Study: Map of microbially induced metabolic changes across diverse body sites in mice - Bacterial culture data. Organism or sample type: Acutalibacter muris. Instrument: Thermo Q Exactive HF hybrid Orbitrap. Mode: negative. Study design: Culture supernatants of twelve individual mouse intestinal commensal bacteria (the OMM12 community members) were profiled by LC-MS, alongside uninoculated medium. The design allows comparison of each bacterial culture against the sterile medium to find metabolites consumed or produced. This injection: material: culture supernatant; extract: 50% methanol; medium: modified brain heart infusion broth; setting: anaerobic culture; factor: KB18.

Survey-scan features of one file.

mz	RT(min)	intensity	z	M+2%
245.059	3.60	2.3e5	1	3
199.071	3.67	2.9e6	1	1
130.087	3.67	4.6e5	1	-
173.092	3.67	2.8e5	1	-
187.006	3.67	2.0e5	1	4
315.118	3.68	6.1e5	1	1
151.025	3.71	3.0e6	1	-
245.092	3.71	2.0e5	1	-
137.035	3.87	6.0e5	1	-
116.071	3.88	1.7e5	1	-
218.816	3.89	2.3e5	-	-
220.813	3.89	2.2e5	-	-
149.045	3.90	2.4e5	1	-
239.076	3.90	2.4e5	1	-
157.900	3.93	1.1e6	1	4
210.087	3.93	2.8e5	1	-
158.900	3.93	1.2e5	1	4
57.975	3.94	2.1e6	1	7
178.880	3.94	1.1e6	1	44
264.828	3.94	9.0e5	1	37
287.835	3.94	8.3e5	1	17
241.822	3.94	4.4e5	1	64
199.880	3.94	3.3e5	1	7
192.033	3.96	2.1e5	1	3
172.061	4.00	1.5e5	1	-
75.008	4.02	1.9e5	-	-
295.092	4.02	1.2e5	1	-
99.925	4.04	4.4e5	-	-
171.946	4.05	1.6e5	-	-
274.118	4.05	1.4e5	1	-
249.087	4.05	1.4e5	1	-
216.050	4.06	5.3e5	1	1
164.071	4.06	2.4e5	1	-
207.077	4.06	2.3e5	1	-
157.011	4.08	1.3e5	-	-
247.809	4.10	1.6e5	-	-
119.976	4.11	4.7e5	1	-
241.082	4.12	2.8e5	1	-
354.202	4.12	2.4e5	1	-
134.894	4.13	6.1e5	-	-
316.738	4.13	2.4e5	-	-
115.003	4.13	2.2e5	1	-
136.891	4.13	1.8e5	-	-
241.822	4.13	1.4e5	-	-
222.076	4.14	1.6e5	1	-
243.967	4.15	4.3e5	1	3
126.904	4.17	1.4e6	-	-
82.954	4.18	4.2e5	-	-
306.967	4.18	2.5e5	1	-
188.948	4.18	1.8e5	1	6
269.087	4.19	1.0e6	1	-
333.998	4.19	3.6e5	1	2
278.980	4.19	2.0e5	1	-
391.134	4.19	1.3e5	1	-
89.024	4.20	4.0e6	1	-
225.061	4.20	2.0e6	1	2
161.045	4.20	9.2e5	1	1
113.024	4.20	8.0e5	1	-
143.034	4.20	6.8e5	-	-
116.928	4.20	6.4e5	-	-
101.024	4.20	5.9e5	1	-
59.013	4.20	5.4e5	1	-
365.118	4.20	3.9e5	1	-
211.071	4.20	2.4e5	1	-
87.008	4.20	1.9e5	-	-
84.951	4.20	1.6e5	-	-
179.055	4.22	7.9e6	1	1
215.032	4.22	3.2e6	1	32
185.056	4.22	1.1e6	1	-
71.014	4.22	9.2e5	1	-
119.034	4.22	3.3e5	1	-
264.071	4.23	1.1e6	1	1
57.975	4.24	2.9e6	1	5
178.880	4.24	1.9e6	-	-
180.878	4.24	8.5e5	-	-
157.900	4.24	6.9e5	-	-
82.954	4.24	4.7e5	-	-
287.835	4.24	3.2e5	1	15
264.828	4.24	2.9e5	1	24
131.034	4.24	2.3e5	1	-
180.876	4.24	1.6e5	-	-
340.186	4.25	3.4e5	-	-
135.970	4.29	2.9e5	-	-
105.989	4.29	2.1e5	-	-
312.094	4.33	2.6e6	1	-
302.065	4.33	3.3e5	1	26
367.104	4.33	2.8e5	-	-
351.104	4.33	2.1e5	1	-
119.976	4.34	1.1e6	1	5
91.003	4.34	3.1e5	-	-
134.047	4.34	2.9e5	1	-
266.088	4.34	1.6e5	1	-
129.055	4.34	1.4e5	1	-
165.019	4.36	1.3e5	1	-
409.145	4.38	2.2e5	1	-
132.867	4.38	1.2e5	-	-
229.082	4.39	1.6e6	1	1
61.988	4.39	2.4e5	-	-
192.033	4.43	3.5e5	1	4
135.031	4.45	4.0e6	1	-
